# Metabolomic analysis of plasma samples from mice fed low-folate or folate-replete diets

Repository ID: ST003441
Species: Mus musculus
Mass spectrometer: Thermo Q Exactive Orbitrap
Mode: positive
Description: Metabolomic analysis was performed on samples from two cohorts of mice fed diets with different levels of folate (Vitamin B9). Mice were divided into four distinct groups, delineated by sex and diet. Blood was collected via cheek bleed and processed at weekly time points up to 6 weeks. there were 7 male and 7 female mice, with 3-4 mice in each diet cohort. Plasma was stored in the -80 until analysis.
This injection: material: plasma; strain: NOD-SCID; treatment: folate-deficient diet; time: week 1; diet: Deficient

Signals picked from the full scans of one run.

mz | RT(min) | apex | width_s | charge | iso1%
84.620 | 6.41 | 2.4e5 | 34 | - | -
156.066 | 6.41 | 2.4e5 | 8 | - | -
90.177 | 6.41 | 2.0e5 | 22 | - | -
111.059 | 6.41 | 2.0e5 | 15 | - | -
212.110 | 6.41 | 1.7e5 | 11 | - | -
84.081 | 6.41 | 1.6e5 | 8 | - | -
156.124 | 6.41 | 1.4e5 | 9 | - | -
117.057 | 6.43 | 5.2e5 | 15 | - | -
84.508 | 6.43 | 5.0e5 | 7 | - | -
115.054 | 6.43 | 4.8e5 | 14 | - | -
189.067 | 6.43 | 3.7e5 | 19 | - | -
160.076 | 6.43 | 3.6e5 | 18 | - | -
87.511 | 6.43 | 3.2e5 | 73 | - | -
150.065 | 6.43 | 3.0e5 | 14 | - | -
74.023 | 6.43 | 2.3e5 | 15 | - | -
842.402 | 6.43 | 1.9e5 | 21 | - | -
113.071 | 6.43 | 1.9e5 | 65 | - | -
265.155 | 6.43 | 1.8e5 | 12 | - | -
838.626 | 6.43 | 1.8e5 | 68 | - | -
434.334 | 6.43 | 1.5e5 | 9 | - | -
217.994 | 6.43 | 1.4e5 | 6 | - | -
255.005 | 6.43 | 1.1e5 | 8 | - | -
237.196 | 6.43 | 1.0e5 | 11 | - | -
430.380 | 6.43 | 1.0e5 | 14 | - | -
84.285 | 6.45 | 1.1e6 | 138 | - | -
130.065 | 6.45 | 7.3e5 | 16 | - | -
107.065 | 6.45 | 5.5e5 | 14 | - | -
105.056 | 6.45 | 4.9e5 | 12 | - | -
90.066 | 6.45 | 4.3e5 | 8 | - | -
89.618 | 6.45 | 3.4e5 | 72 | - | -
84.044 | 6.45 | 3.0e5 | 25 | - | -
211.980 | 6.45 | 2.7e5 | 19 | - | -
150.106 | 6.45 | 2.6e5 | 12 | - | -
745.219 | 6.45 | 2.6e5 | 18 | - | -
155.075 | 6.45 | 2.5e5 | 14 | - | -
815.631 | 6.45 | 2.4e5 | 57 | - | -
290.269 | 6.45 | 2.2e5 | 61 | - | -
213.978 | 6.45 | 1.7e5 | 14 | - | -
217.107 | 6.45 | 1.6e5 | 35 | - | -
108.060 | 6.45 | 1.6e5 | 14 | - | -
822.272 | 6.45 | 1.5e5 | 19 | - | -
796.524 | 6.45 | 1.5e5 | 87 | - | -
91.040 | 6.45 | 1.5e5 | 12 | - | -
92.639 | 6.45 | 1.4e5 | 12 | - | -
416.185 | 6.47 | 4.1e5 | 19 | - | -
206.095 | 6.47 | 3.7e5 | 16 | - | -
253.007 | 6.47 | 3.6e5 | 18 | - | -
176.128 | 6.47 | 3.0e5 | 11 | - | -
771.239 | 6.47 | 2.4e5 | 21 | - | -
92.732 | 6.47 | 1.7e5 | 16 | - | -
153.058 | 6.47 | 1.6e5 | 14 | - | -
81.045 | 6.47 | 1.4e5 | 13 | - | -
150.077 | 6.47 | 1.4e5 | 14 | - | -
172.097 | 6.47 | 1.4e5 | 19 | - | -
90.290 | 6.47 | 1.2e5 | 66 | - | -
140.082 | 6.47 | 1.2e5 | 24 | - | -
91.054 | 6.47 | 1.2e5 | 14 | - | -
243.053 | 6.49 | 8.3e5 | 15 | - | -
205.089 | 6.49 | 3.9e5 | 7 | - | -
410.105 | 6.49 | 2.4e5 | 13 | - | -
384.221 | 6.49 | 1.7e5 | 57 | - | -
820.265 | 6.51 | 9.7e5 | 18 | 1 | 46
90.066 | 6.51 | 3.8e5 | 8 | - | -
187.108 | 6.51 | 2.7e5 | 19 | - | -
757.397 | 6.51 | 2.6e5 | 28 | - | -
794.603 | 6.51 | 2.1e5 | 29 | - | -
831.571 | 6.51 | 1.3e5 | 20 | - | -
175.090 | 6.51 | 1.2e5 | 16 | - | -
747.607 | 6.51 | 1.1e5 | 11 | - | -
460.149 | 6.51 | 9.8e4 | 6 | - | -
282.119 | 6.53 | 1.1e6 | 16 | - | -
207.104 | 6.53 | 2.9e5 | 6 | - | -
163.133 | 6.53 | 1.4e5 | 63 | - | -
123.040 | 6.53 | 1.1e5 | 15 | - | -
213.094 | 6.55 | 4.5e5 | 91 | - | -
193.134 | 6.55 | 3.0e5 | 83 | - | -
123.964 | 6.55 | 2.7e5 | 158 | - | -
312.111 | 6.55 | 2.5e5 | 18 | - | -
587.308 | 6.55 | 1.4e5 | 7 | - | -
234.918 | 6.55 | 1.4e5 | 25 | - | -
103.955 | 6.57 | 6.1e5 | 110 | - | -
155.045 | 6.57 | 4.8e5 | 25 | - | -
218.175 | 6.57 | 2.3e5 | 12 | - | -
840.735 | 6.57 | 1.4e5 | 7 | - | -
154.044 | 6.57 | 1.3e5 | 19 | - | -
318.125 | 6.57 | 1.2e5 | 6 | - | -
752.662 | 6.57 | 1.2e5 | 11 | - | -
758.400 | 6.57 | 1.0e5 | 17 | - | -
212.081 | 6.59 | 2.5e5 | 9 | - | -
379.203 | 6.59 | 1.5e5 | 20 | - | -
172.153 | 6.59 | 1.3e5 | 38 | - | -
394.189 | 6.59 | 1.2e5 | 8 | - | -
251.054 | 6.59 | 1.2e5 | 9 | - | -
171.076 | 6.61 | 2.1e5 | 20 | - | -
836.544 | 6.61 | 1.7e5 | 38 | - | -
92.732 | 6.61 | 1.5e5 | 14 | - | -
185.165 | 6.61 | 1.2e5 | 13 | - | -
92.045 | 6.61 | 1.1e5 | 14 | - | -
212.175 | 6.63 | 2.8e5 | 16 | - | -
214.144 | 6.63 | 2.2e5 | 15 | - | -
125.107 | 6.63 | 1.6e5 | 33 | - | -
210.113 | 6.63 | 8.8e4 | 11 | - | -
212.085 | 6.65 | 6.9e5 | 49 | - | -
212.086 | 6.65 | 6.1e5 | 69 | - | -
497.134 | 6.65 | 6.0e5 | 27 | - | -
322.847 | 6.65 | 3.9e5 | 36 | - | -
257.150 | 6.65 | 2.3e5 | 49 | - | -
109.101 | 6.65 | 2.2e5 | 8 | - | -
222.097 | 6.65 | 2.0e5 | 14 | - | -
870.273 | 6.65 | 1.4e5 | 7 | - | -
171.138 | 6.65 | 1.4e5 | 64 | - | -
128.071 | 6.65 | 1.4e5 | 27 | - | -
456.183 | 6.65 | 1.2e5 | 13 | - | -
208.191 | 6.65 | 1.1e5 | 6 | - | -
168.066 | 6.65 | 8.8e4 | 9 | - | -
237.911 | 6.66 | 4.7e5 | 54 | - | -
144.066 | 6.66 | 3.9e5 | 18 | - | -
199.064 | 6.66 | 3.8e5 | 13 | - | -
212.013 | 6.66 | 2.9e5 | 61 | - | -
126.055 | 6.66 | 2.2e5 | 21 | - | -
769.909 | 6.66 | 2.0e5 | 20 | - | -
212.897 | 6.66 | 1.4e5 | 34 | - | -
128.954 | 6.66 | 1.0e5 | 8 | - | -
312.120 | 6.66 | 9.8e4 | 9 | - | -
878.102 | 6.68 | 4.0e5 | 43 | - | -
196.072 | 6.68 | 3.5e5 | 14 | - | -
423.183 | 6.68 | 2.4e5 | 20 | - | -
186.160 | 6.68 | 1.8e5 | 69 | - | -
192.888 | 6.68 | 1.3e5 | 31 | - | -
413.778 | 6.68 | 1.1e5 | 15 | - | -
434.334 | 6.68 | 9.5e4 | 9 | - | -
380.173 | 6.68 | 9.5e4 | 7 | - | -
266.075 | 6.70 | 1.0e6 | 15 | 1 | 11
324.845 | 6.70 | 6.0e5 | 34 | - | -
130.061 | 6.70 | 2.9e5 | 11 | - | -
842.736 | 6.70 | 2.5e5 | 29 | 3 | 92
498.137 | 6.70 | 1.9e5 | 22 | - | -
210.899 | 6.70 | 1.8e5 | 40 | - | -
859.260 | 6.70 | 1.0e5 | 6 | - | -
199.169 | 6.70 | 9.9e4 | 9 | - | -
204.087 | 6.72 | 6.4e5 | 14 | - | -
172.061 | 6.72 | 4.0e5 | 13 | - | -
129.066 | 6.72 | 2.1e5 | 15 | - | -
318.191 | 6.72 | 1.7e5 | 21 | - | -
245.161 | 6.72 | 1.6e5 | 14 | - | -
182.067 | 6.72 | 1.4e5 | 9 | - | -
113.048 | 6.72 | 9.8e4 | 5 | - | -
353.207 | 6.72 | 9.7e4 | 14 | - | -
447.346 | 6.72 | 9.1e4 | 7 | - | -
455.180 | 6.74 | 8.1e5 | 13 | - | -
166.086 | 6.74 | 5.7e5 | 20 | - | -
186.076 | 6.74 | 3.9e5 | 15 | - | -
519.116 | 6.74 | 2.6e5 | 31 | - | -
342.118 | 6.74 | 1.9e5 | 13 | - | -
820.583 | 6.74 | 1.3e5 | 32 | - | -
142.098 | 6.74 | 9.2e4 | 11 | - | -
322.187 | 6.76 | 8.1e5 | 21 | 1 | 18
244.079 | 6.76 | 4.2e5 | 24 | - | -
84.508 | 6.76 | 4.0e5 | 13 | - | -
229.155 | 6.76 | 3.2e5 | 20 | - | -
877.937 | 6.76 | 3.0e5 | 7 | 3 | 109
84.620 | 6.76 | 2.1e5 | 20 | - | -
359.145 | 6.76 | 2.0e5 | 14 | - | -
824.555 | 6.76 | 1.7e5 | 14 | - | -
282.048 | 6.76 | 1.6e5 | 14 | - | -
143.082 | 6.76 | 1.3e5 | 28 | - | -
215.035 | 6.76 | 1.0e5 | 9 | - | -
787.663 | 6.76 | 9.6e4 | 8 | - | -
95.060 | 6.78 | 9.9e5 | 134 | - | -
90.091 | 6.78 | 7.7e5 | 18 | - | -
212.106 | 6.78 | 6.3e5 | 15 | - | -
113.107 | 6.78 | 5.6e5 | 14 | - | -
211.069 | 6.78 | 4.7e5 | 14 | - | -
140.047 | 6.78 | 3.0e5 | 5 | - | -
212.081 | 6.78 | 2.7e5 | 24 | - | -
87.175 | 6.78 | 2.6e5 | 15 | - | -
774.402 | 6.78 | 1.7e5 | 14 | - | -
89.729 | 6.78 | 1.4e5 | 14 | - | -
92.732 | 6.78 | 1.3e5 | 11 | - | -
178.123 | 6.78 | 1.3e5 | 60 | - | -
90.066 | 6.80 | 3.7e5 | 20 | - | -
139.043 | 6.80 | 3.2e5 | 14 | - | -
870.273 | 6.80 | 2.8e5 | 14 | - | -
150.113 | 6.80 | 2.6e5 | 12 | - | -
136.043 | 6.80 | 2.1e5 | 9 | - | -
90.177 | 6.80 | 2.0e5 | 22 | - | -
134.060 | 6.80 | 1.9e5 | 14 | - | -
176.092 | 6.80 | 1.9e5 | 32 | - | -
364.053 | 6.80 | 1.8e5 | 9 | - | -
310.130 | 6.80 | 1.7e5 | 11 | - | -
615.728 | 6.80 | 1.4e5 | 15 | - | -
544.341 | 6.80 | 8.2e4 | 13 | - | -
84.508 | 6.82 | 4.1e5 | 5 | - | -
228.134 | 6.82 | 3.6e5 | 16 | - | -
134.081 | 6.82 | 2.4e5 | 14 | - | -
615.529 | 6.82 | 2.3e5 | 11 | - | -
887.563 | 6.82 | 2.0e5 | 71 | - | -
768.588 | 6.82 | 1.9e5 | 79 | - | -
871.704 | 6.82 | 1.5e5 | 11 | - | -
831.570 | 6.82 | 1.3e5 | 45 | - | -
